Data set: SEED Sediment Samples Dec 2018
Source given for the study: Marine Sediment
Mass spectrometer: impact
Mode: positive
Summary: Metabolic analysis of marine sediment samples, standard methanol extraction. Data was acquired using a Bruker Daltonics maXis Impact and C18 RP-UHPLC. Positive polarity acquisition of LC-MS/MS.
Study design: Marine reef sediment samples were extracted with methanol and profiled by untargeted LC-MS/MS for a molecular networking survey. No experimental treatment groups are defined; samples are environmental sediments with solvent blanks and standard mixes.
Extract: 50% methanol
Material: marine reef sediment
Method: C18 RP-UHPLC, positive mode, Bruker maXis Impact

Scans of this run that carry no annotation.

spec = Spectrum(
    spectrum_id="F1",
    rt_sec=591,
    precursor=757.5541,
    mz=[757.5540],
    intensity=[1000]
)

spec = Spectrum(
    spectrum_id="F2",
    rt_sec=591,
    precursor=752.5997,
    mz=[227.2020, 228.2054, 229.2085, 271.2268, 284.8173, 557.3729, 709.3862, 710.3931, 711.3931, 752.6003],
    intensity=[1000, 132, 14, 14, 15, 13, 40, 25, 28, 40]
)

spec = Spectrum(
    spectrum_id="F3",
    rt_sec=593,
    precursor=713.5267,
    mz=[713.5270],
    intensity=[1000]
)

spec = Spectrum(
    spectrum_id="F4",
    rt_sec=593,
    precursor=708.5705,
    mz=[227.2022, 228.2058, 229.2077, 513.3444, 708.5690],
    intensity=[1000, 134, 17, 19, 40]
)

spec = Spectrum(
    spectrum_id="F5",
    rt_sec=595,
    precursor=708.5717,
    mz=[184.8907, 227.2012, 228.2063, 284.8243],
    intensity=[110, 1000, 271, 89]
)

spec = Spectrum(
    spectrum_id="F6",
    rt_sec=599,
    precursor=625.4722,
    mz=[393.9739, 455.9927, 475.9985, 477.9935, 540.0121, 541.0134, 558.0251, 622.0359, 623.0389, 625.4723],
    intensity=[9, 8, 9, 17, 42, 9, 15, 333, 81, 1000]
)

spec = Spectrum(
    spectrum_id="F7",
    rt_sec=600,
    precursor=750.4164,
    mz=[140.0715, 284.8154, 367.3586, 693.3508, 695.3520, 709.3891, 710.3925, 711.3889, 712.3910, 713.4040],
    intensity=[12, 18, 13, 14, 16, 1000, 471, 558, 153, 30]
)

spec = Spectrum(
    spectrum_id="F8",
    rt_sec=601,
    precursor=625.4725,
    mz=[393.9742, 455.9924, 475.9998, 477.9943, 540.0121, 541.0135, 558.0231, 622.0359, 623.0381, 625.4725],
    intensity=[33, 24, 32, 55, 126, 20, 42, 1000, 234, 490]
)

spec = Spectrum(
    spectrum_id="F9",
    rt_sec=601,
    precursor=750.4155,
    mz=[190.9034, 284.8169, 413.2690, 693.3568, 695.3511, 709.3882, 710.3928, 711.3889, 712.3932, 713.3964],
    intensity=[22, 18, 13, 15, 14, 1000, 459, 504, 224, 44]
)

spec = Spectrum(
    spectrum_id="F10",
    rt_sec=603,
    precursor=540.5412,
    mz=[80.9478, 256.2667, 257.2682, 282.2819, 283.2684, 284.2973, 311.2975, 312.3018, 371.1770, 540.5409],
    intensity=[76, 551, 131, 387, 345, 359, 458, 177, 78, 1000]
)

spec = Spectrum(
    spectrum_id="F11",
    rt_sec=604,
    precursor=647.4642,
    mz=[147.1179, 184.8856, 189.1640, 235.0508, 284.8130, 347.1751, 441.2970, 442.3036, 645.4714, 647.4667],
    intensity=[82, 44, 37, 40, 47, 163, 138, 48, 78, 1000]
)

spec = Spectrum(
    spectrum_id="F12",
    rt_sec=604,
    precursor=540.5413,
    mz=[256.2657, 257.2632, 282.2816, 283.2646, 284.2660, 284.2960, 285.2985, 311.2974, 312.3000, 540.5403],
    intensity=[866, 90, 174, 297, 90, 391, 112, 357, 89, 1000]
)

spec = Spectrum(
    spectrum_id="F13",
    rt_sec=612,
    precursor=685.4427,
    mz=[80.9474, 82.9431, 158.9618, 173.0765, 190.8985, 342.7720, 354.0815, 685.4449],
    intensity=[51, 63, 54, 54, 97, 63, 45, 1000]
)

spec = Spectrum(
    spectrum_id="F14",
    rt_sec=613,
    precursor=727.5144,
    mz=[140.0677, 256.8215, 284.8141, 342.7733, 685.4420, 686.4482, 687.4548, 727.5160],
    intensity=[51, 45, 66, 51, 579, 180, 65, 1000]
)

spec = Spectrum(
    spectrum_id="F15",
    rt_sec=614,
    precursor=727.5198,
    mz=[140.0724, 190.9023, 206.8968, 242.8501, 342.7743, 685.4431, 686.4468, 725.4483, 727.5126],
    intensity=[70, 59, 65, 61, 56, 715, 157, 57, 1000]
)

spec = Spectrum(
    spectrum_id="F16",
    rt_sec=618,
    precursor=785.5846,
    mz=[190.9035, 198.8639, 284.8134, 782.1895, 783.1974, 785.5828],
    intensity=[60, 48, 119, 110, 65, 1000]
)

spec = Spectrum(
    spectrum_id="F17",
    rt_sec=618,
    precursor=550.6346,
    mz=[284.8143, 550.6339],
    intensity=[48, 1000]
)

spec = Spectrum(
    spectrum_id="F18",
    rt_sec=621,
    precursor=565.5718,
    mz=[281.2959, 282.2812, 283.2833, 299.3083, 309.3279, 310.3129, 311.3150, 327.3380, 328.3429, 565.5708],
    intensity=[183, 1000, 188, 283, 191, 873, 213, 230, 69, 62]
)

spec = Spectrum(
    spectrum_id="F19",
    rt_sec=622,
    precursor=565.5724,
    mz=[281.2979, 282.2813, 283.2828, 299.3073, 300.3109, 309.3299, 310.3127, 311.3153, 327.3391, 565.5751],
    intensity=[191, 1000, 199, 260, 64, 182, 907, 233, 281, 106]
)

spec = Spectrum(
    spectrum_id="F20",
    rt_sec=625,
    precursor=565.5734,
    mz=[281.2967, 282.2814, 283.2845, 299.3084, 300.3082, 309.3304, 310.3136, 311.3160, 327.3387, 565.5710],
    intensity=[201, 1000, 213, 248, 50, 198, 890, 204, 238, 70]
)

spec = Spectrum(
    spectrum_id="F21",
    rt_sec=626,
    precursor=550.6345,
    mz=[158.9647, 217.1117, 343.2221, 550.6329],
    intensity=[59, 62, 48, 1000]
)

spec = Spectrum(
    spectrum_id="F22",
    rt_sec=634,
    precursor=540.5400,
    mz=[256.2644, 257.2695, 282.2823, 283.2642, 284.2954, 285.2953, 311.2961, 312.2982, 537.2584, 540.5411],
    intensity=[697, 130, 234, 313, 567, 79, 724, 121, 76, 1000]
)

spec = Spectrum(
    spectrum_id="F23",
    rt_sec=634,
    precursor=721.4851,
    mz=[216.9198, 307.2596, 581.3663, 581.8713, 582.8655, 607.4006, 663.4496, 685.4431, 686.4490, 721.4873],
    intensity=[53, 53, 169, 107, 61, 68, 54, 339, 50, 1000]
)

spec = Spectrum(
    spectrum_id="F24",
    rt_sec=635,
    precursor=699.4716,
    mz=[198.8651, 206.8945, 208.8906, 299.1249, 307.2658, 355.0756, 400.2275, 559.3543, 559.8515, 699.4733],
    intensity=[45, 48, 43, 62, 73, 48, 48, 204, 153, 1000]
)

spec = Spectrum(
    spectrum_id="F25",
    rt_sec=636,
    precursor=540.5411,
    mz=[256.2629, 257.2685, 274.2727, 282.2803, 283.2669, 284.2944, 285.2985, 311.2979, 312.2994, 540.5407],
    intensity=[604, 106, 79, 204, 316, 385, 173, 683, 121, 1000]
)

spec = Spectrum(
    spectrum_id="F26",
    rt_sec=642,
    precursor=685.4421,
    mz=[80.9469, 158.9606, 216.9239, 242.8464, 569.3876, 570.3943, 619.5322, 685.4451],
    intensity=[45, 35, 26, 26, 79, 48, 41, 1000]
)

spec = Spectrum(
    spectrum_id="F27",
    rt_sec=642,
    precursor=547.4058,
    mz=[80.9478, 193.0158, 305.1406, 544.4019, 545.3739],
    intensity=[163, 705, 1000, 177, 488]
)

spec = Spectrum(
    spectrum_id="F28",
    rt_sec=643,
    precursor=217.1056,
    mz=[133.9292, 135.9276, 151.9393, 217.1053],
    intensity=[125, 92, 50, 1000]
)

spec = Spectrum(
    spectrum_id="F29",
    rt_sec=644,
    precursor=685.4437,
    mz=[80.9490, 90.9787, 107.9667, 140.0708, 158.9623, 242.8419, 569.3877, 619.5313, 685.4445],
    intensity=[29, 31, 30, 27, 36, 40, 30, 73, 1000]
)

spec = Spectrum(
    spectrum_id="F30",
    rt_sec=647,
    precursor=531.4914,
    mz=[80.9462, 90.9753, 158.9674, 184.8900, 217.0935, 226.9525, 361.7913, 528.3951, 529.3939, 531.4913],
    intensity=[35, 44, 24, 26, 22, 23, 21, 33, 35, 1000]
)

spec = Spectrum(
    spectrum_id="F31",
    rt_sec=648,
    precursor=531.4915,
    mz=[80.9468, 158.9653, 531.4918],
    intensity=[113, 108, 1000]
)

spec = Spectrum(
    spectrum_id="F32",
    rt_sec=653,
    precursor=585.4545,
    mz=[80.9477, 90.9760, 107.9650, 158.9632, 173.0772, 333.1738, 529.3872, 558.0193, 585.4536],
    intensity=[42, 52, 28, 61, 30, 36, 68, 68, 1000]
)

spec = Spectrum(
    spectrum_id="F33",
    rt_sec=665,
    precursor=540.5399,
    mz=[256.2634, 257.2675, 274.2750, 282.2807, 283.2661, 284.2980, 311.2962, 312.3012, 537.2568, 540.5403],
    intensity=[645, 123, 113, 106, 334, 273, 717, 233, 135, 1000]
)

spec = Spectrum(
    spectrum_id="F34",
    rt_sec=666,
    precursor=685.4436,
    mz=[685.4429],
    intensity=[1000]
)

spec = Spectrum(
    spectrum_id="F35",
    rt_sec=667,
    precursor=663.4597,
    mz=[439.2093, 440.2099, 495.2704, 496.2745, 551.3347, 552.3395, 553.3405, 607.3964, 608.3986, 663.4559],
    intensity=[304, 103, 1000, 344, 710, 294, 78, 482, 184, 202]
)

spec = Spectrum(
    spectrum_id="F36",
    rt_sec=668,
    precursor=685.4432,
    mz=[685.4434],
    intensity=[1000]
)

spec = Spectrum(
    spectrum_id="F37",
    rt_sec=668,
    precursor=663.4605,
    mz=[383.1455, 439.2061, 440.2115, 495.2715, 496.2744, 551.3339, 552.3373, 607.3977, 608.3987, 663.4584],
    intensity=[80, 381, 102, 1000, 342, 638, 222, 408, 164, 143]
)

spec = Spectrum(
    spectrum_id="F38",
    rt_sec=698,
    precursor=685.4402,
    mz=[158.9630, 216.9212, 226.9515, 683.4658, 685.4396],
    intensity=[23, 42, 11, 12, 1000]
)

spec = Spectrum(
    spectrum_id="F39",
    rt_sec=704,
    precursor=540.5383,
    mz=[256.2626, 281.2937, 282.2802, 283.2830, 284.2918, 299.3065, 300.3088, 311.2927, 537.2592, 540.5367],
    intensity=[178, 219, 1000, 327, 156, 192, 63, 181, 77, 255]
)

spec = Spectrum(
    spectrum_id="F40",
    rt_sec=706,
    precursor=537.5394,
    mz=[162.9978, 256.2644, 281.2949, 282.2790, 283.2818, 284.2906, 299.3054, 300.3077, 311.2961, 537.5364],
    intensity=[26, 57, 185, 1000, 216, 26, 220, 58, 36, 27]
)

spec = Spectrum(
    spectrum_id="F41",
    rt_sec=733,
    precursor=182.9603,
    mz=[67.9340, 96.9363, 98.9590, 114.9491, 116.9700, 126.9659, 128.9255, 137.9637, 140.9491, 148.9603],
    intensity=[96, 1000, 112, 300, 648, 538, 131, 117, 156, 117]
)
